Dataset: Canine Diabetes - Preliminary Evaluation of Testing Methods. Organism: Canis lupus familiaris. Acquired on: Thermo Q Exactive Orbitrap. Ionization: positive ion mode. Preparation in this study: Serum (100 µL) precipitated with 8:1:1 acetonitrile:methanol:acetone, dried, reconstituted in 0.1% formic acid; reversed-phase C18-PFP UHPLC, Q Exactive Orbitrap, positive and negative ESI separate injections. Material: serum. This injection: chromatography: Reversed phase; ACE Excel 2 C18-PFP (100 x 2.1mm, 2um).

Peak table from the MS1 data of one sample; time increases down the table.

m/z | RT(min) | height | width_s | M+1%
317.0946 | 0.81 | 3.5e5 | 1 | -
138.0239 | 0.81 | 3.4e5 | 2 | -
189.0339 | 0.81 | 2.9e5 | 2 | -
355.0408 | 0.81 | 2.6e5 | 1 | -
202.0705 | 0.81 | 2.6e5 | 2 | -
143.1065 | 0.81 | 2.1e5 | 5 | -
186.0104 | 0.81 | 2.0e5 | 1 | -
268.0558 | 0.81 | 1.9e5 | 2 | -
258.9753 | 0.81 | 1.7e5 | 1 | -
144.0240 | 0.81 | 1.6e5 | 2 | -
231.0829 | 0.81 | 3.3e5 | 1 | -
223.0454 | 0.81 | 2.6e5 | 1 | -
178.0891 | 0.81 | 2.6e5 | 1 | -
177.1593 | 0.81 | 2.3e5 | 2 | -
168.0429 | 0.81 | 2.0e5 | 1 | -
137.5265 | 0.81 | 1.1e6 | 2 | -
310.1122 | 0.81 | 2.9e5 | 3 | -
160.0963 | 0.81 | 2.2e5 | 2 | -
260.0581 | 0.82 | 9.9e5 | 1 | 29
225.1074 | 0.82 | 2.8e5 | 2 | -
190.0418 | 0.82 | 2.8e5 | 1 | -
407.0711 | 0.82 | 2.6e5 | 2 | -
211.0525 | 0.82 | 1.7e5 | 1 | -
189.0227 | 0.82 | 3.6e5 | 2 | -
184.0629 | 0.82 | 3.3e5 | 2 | -
105.1040 | 0.82 | 3.3e5 | 3 | -
192.0461 | 0.82 | 2.5e5 | 2 | -
377.0377 | 0.82 | 2.4e5 | 2 | -
361.0644 | 0.82 | 2.4e5 | 2 | -
237.1072 | 0.82 | 2.4e5 | 2 | -
222.0964 | 0.82 | 1.8e5 | 2 | -
272.1343 | 0.82 | 1.7e5 | 1 | -
191.1021 | 0.82 | 1.3e6 | 2 | 5
146.0808 | 0.82 | 1.3e6 | 2 | -
147.0651 | 0.82 | 8.2e5 | 6 | -
81.0334 | 0.82 | 6.7e5 | 2 | -
89.0344 | 0.82 | 2.8e5 | 4 | -
271.0682 | 0.82 | 2.2e5 | 1 | -
162.0756 | 0.82 | 1.7e5 | 1 | -
140.5384 | 0.82 | 1.3e6 | 2 | -
111.0440 | 0.82 | 7.1e5 | 3 | -
152.0467 | 0.82 | 5.7e5 | 2 | -
141.0359 | 0.82 | 3.2e5 | 2 | -
127.0750 | 0.82 | 2.5e5 | 6 | -
229.0698 | 0.82 | 2.4e5 | 1 | -
274.0682 | 0.82 | 2.1e5 | 1 | -
83.0491 | 0.82 | 2.0e5 | 2 | -
147.0360 | 0.82 | 2.0e5 | 2 | -
180.0685 | 0.82 | 1.9e5 | 2 | -
309.0596 | 0.82 | 1.7e5 | 2 | -
263.9918 | 0.82 | 1.6e5 | 2 | -
249.0274 | 0.83 | 1.2e6 | 3 | 10
266.0826 | 0.83 | 9.6e5 | 2 | 20
264.9996 | 0.83 | 8.0e5 | 2 | -
192.0349 | 0.83 | 6.6e5 | 1 | -
235.0917 | 0.83 | 3.0e5 | 5 | -
177.0865 | 0.83 | 2.9e5 | 2 | -
204.5620 | 0.83 | 2.8e5 | 2 | -
214.0650 | 0.83 | 1.9e5 | 1 | -
274.0804 | 0.83 | 1.8e5 | 1 | -
134.0443 | 0.83 | 9.7e5 | 2 | -
413.0953 | 0.83 | 4.8e5 | 1 | -
156.0263 | 0.83 | 4.2e5 | 3 | -
111.0552 | 0.83 | 4.2e5 | 3 | -
243.1826 | 0.83 | 3.4e5 | 2 | -
266.1235 | 0.83 | 3.3e5 | 2 | -
132.0350 | 0.83 | 3.2e5 | 2 | -
254.9709 | 0.83 | 2.3e5 | 2 | -
206.0257 | 0.83 | 1.7e5 | 2 | -
235.0388 | 0.83 | 1.7e5 | 1 | -
79.0178 | 0.83 | 1.2e6 | 2 | -
204.0294 | 0.83 | 8.7e5 | 2 | -
122.5276 | 0.83 | 6.3e5 | 3 | -
275.1342 | 0.83 | 6.1e5 | 2 | -
246.1803 | 0.83 | 4.5e5 | 1 | -
133.0494 | 0.83 | 3.8e5 | 2 | -
226.0552 | 0.84 | 5.3e5 | 5 | -
173.0417 | 0.84 | 3.4e5 | 6 | -
74.0712 | 0.84 | 3.5e5 | 2 | -
252.9923 | 0.84 | 2.4e5 | 2 | -
231.0103 | 0.84 | 8.6e5 | 3 | -
205.0815 | 0.84 | 8.0e5 | 3 | -
71.0726 | 0.84 | 3.3e5 | 1 | -
137.0803 | 0.85 | 5.0e5 | 3 | -
159.0619 | 0.85 | 4.2e5 | 3 | -
215.9952 | 0.85 | 2.8e5 | 1 | -
192.5752 | 0.85 | 5.2e5 | 2 | -
384.1430 | 0.85 | 4.7e5 | 2 | -
245.1238 | 0.85 | 2.4e5 | 2 | -
200.0228 | 0.85 | 7.3e5 | 2 | -
152.0424 | 0.85 | 3.7e5 | 1 | -
130.5252 | 0.85 | 3.3e5 | 2 | -
188.1751 | 0.85 | 2.6e5 | 1 | -
134.0321 | 0.86 | 7.5e5 | 1 | -
227.1135 | 0.86 | 6.5e5 | 1 | -
154.0263 | 0.86 | 3.7e5 | 2 | -
119.0695 | 0.86 | 2.5e5 | 3 | -
125.0960 | 0.86 | 2.3e5 | 12 | -
81.5205 | 0.86 | 8.4e5 | 6 | -
134.0266 | 0.86 | 5.1e5 | 2 | -
188.1024 | 0.86 | 3.3e5 | 3 | -
113.0235 | 0.86 | 2.5e5 | 9 | -
315.0855 | 0.86 | 2.0e5 | 1 | -
257.0733 | 0.86 | 1.3e6 | 2 | 7
365.1044 | 0.86 | 6.4e5 | 2 | 14
103.0500 | 0.86 | 4.5e5 | 3 | -
91.0276 | 0.86 | 3.9e5 | 3 | -
240.1084 | 0.86 | 2.8e5 | 1 | -
198.0252 | 0.86 | 2.3e5 | 2 | -
141.0710 | 0.86 | 2.2e5 | 1 | -
125.0592 | 0.86 | 1.9e5 | 5 | -
273.0477 | 0.86 | 1.9e5 | 2 | -
246.1438 | 0.87 | 3.4e5 | 2 | -
151.0470 | 0.87 | 3.2e5 | 2 | -
133.0495 | 0.87 | 2.8e5 | 4 | -
145.0603 | 0.87 | 1.9e5 | 1 | -
157.1222 | 0.87 | 1.6e5 | 3 | -
161.0917 | 0.87 | 1.1e6 | 2 | -
172.9562 | 0.87 | 4.2e5 | 11 | -
143.5267 | 0.87 | 2.9e5 | 2 | -
221.0449 | 0.87 | 2.7e5 | 1 | -
195.0872 | 0.87 | 1.8e5 | 1 | -
259.1396 | 0.87 | 1.8e5 | 1 | -
360.1492 | 0.87 | 1.6e5 | 2 | -
217.1541 | 0.87 | 8.6e5 | 2 | 12
88.0392 | 0.87 | 2.7e5 | 6 | -
88.5207 | 0.87 | 2.1e5 | 4 | -
170.0787 | 0.87 | 1.9e5 | 2 | -
200.0437 | 0.87 | 1.8e5 | 1 | -
260.1711 | 0.87 | 6.0e5 | 2 | 10
199.0626 | 0.87 | 4.9e5 | 2 | -
166.1070 | 0.87 | 2.5e5 | 1 | -
72.0807 | 0.87 | 2.0e5 | 2 | -
117.5359 | 0.87 | 1.8e5 | 2 | -
175.0712 | 0.87 | 1.7e5 | 2 | -
249.1551 | 0.88 | 6.2e5 | 1 | -
154.0584 | 0.88 | 4.6e5 | 2 | -
193.1542 | 0.88 | 1.3e6 | 1 | 8
278.0798 | 0.88 | 7.9e5 | 2 | 9
254.1492 | 0.88 | 4.9e5 | 1 | -
88.0756 | 0.88 | 4.4e5 | 3 | -
172.0711 | 0.88 | 3.4e5 | 2 | -
102.0913 | 0.88 | 2.5e5 | 15 | -
286.1138 | 0.88 | 2.4e5 | 3 | -
100.0326 | 0.88 | 2.2e5 | 3 | -
263.1453 | 0.88 | 1.8e5 | 1 | -
155.0445 | 0.88 | 1.7e5 | 2 | -
111.0803 | 0.88 | 1.6e5 | 14 | -
107.5866 | 0.88 | 9.3e5 | 2 | -
181.1542 | 0.88 | 5.6e5 | 1 | -
130.5895 | 0.88 | 3.4e5 | 2 | -
112.0615 | 0.88 | 1.7e5 | 2 | -
187.0705 | 0.88 | 1.6e5 | 2 | -
139.5309 | 0.89 | 3.9e5 | 4 | -
138.0786 | 0.89 | 2.7e5 | 1 | -
183.0758 | 0.89 | 2.7e5 | 2 | -
143.1065 | 0.89 | 2.1e5 | 3 | -
133.0736 | 0.89 | 5.6e5 | 2 | -
205.1177 | 0.89 | 5.6e5 | 2 | 10
98.0574 | 0.89 | 4.8e5 | 2 | -
231.1445 | 0.89 | 3.6e5 | 3 | -
149.9399 | 0.89 | 3.1e5 | 6 | -
245.1349 | 0.89 | 1.8e5 | 2 | -
119.0158 | 0.89 | 8.5e5 | 2 | 4
152.0372 | 0.89 | 7.2e5 | 2 | -
128.0705 | 0.89 | 6.4e5 | 3 | -
100.0286 | 0.90 | 3.5e5 | 4 | -
104.0340 | 0.90 | 2.9e5 | 2 | -
207.1698 | 0.90 | 1.1e6 | 2 | 10
117.0544 | 0.90 | 7.7e5 | 10 | -
91.0274 | 0.90 | 4.8e5 | 3 | -
205.1542 | 0.90 | 2.9e5 | 2 | -
124.5253 | 0.90 | 1.9e5 | 3 | -
268.1646 | 0.90 | 2.9e5 | 1 | -
226.0814 | 0.91 | 2.6e5 | 2 | -
154.0837 | 0.91 | 2.3e5 | 2 | -
84.0807 | 0.91 | 1.7e5 | 2 | -
70.0126 | 0.91 | 9.3e5 | 5 | -
131.0815 | 0.91 | 4.9e5 | 3 | -
90.0913 | 0.91 | 1.9e5 | 2 | -
245.1602 | 0.91 | 6.6e5 | 2 | -
362.1645 | 0.91 | 1.7e5 | 1 | -
211.0432 | 0.92 | 1.2e6 | 2 | 6
128.5209 | 0.92 | 7.8e5 | 2 | -
152.0679 | 0.92 | 6.4e5 | 2 | -
152.0218 | 0.92 | 4.9e5 | 2 | -
198.0180 | 0.92 | 4.4e5 | 2 | -
86.0712 | 0.92 | 4.4e5 | 2 | -
91.0275 | 0.92 | 4.1e5 | 1 | -
100.0392 | 0.92 | 2.7e5 | 10 | -
140.0289 | 0.92 | 2.3e5 | 2 | -
139.0626 | 0.92 | 6.2e5 | 3 | -
143.0562 | 0.92 | 5.8e5 | 2 | -
173.0916 | 0.92 | 3.5e5 | 3 | -
136.5073 | 0.92 | 3.3e5 | 2 | -
243.0030 | 0.92 | 2.4e5 | 2 | -
71.0240 | 0.92 | 2.1e5 | 2 | -
164.0372 | 0.92 | 1.7e5 | 1 | -
206.0879 | 0.92 | 7.3e5 | 3 | -
143.5263 | 0.92 | 6.2e5 | 2 | -
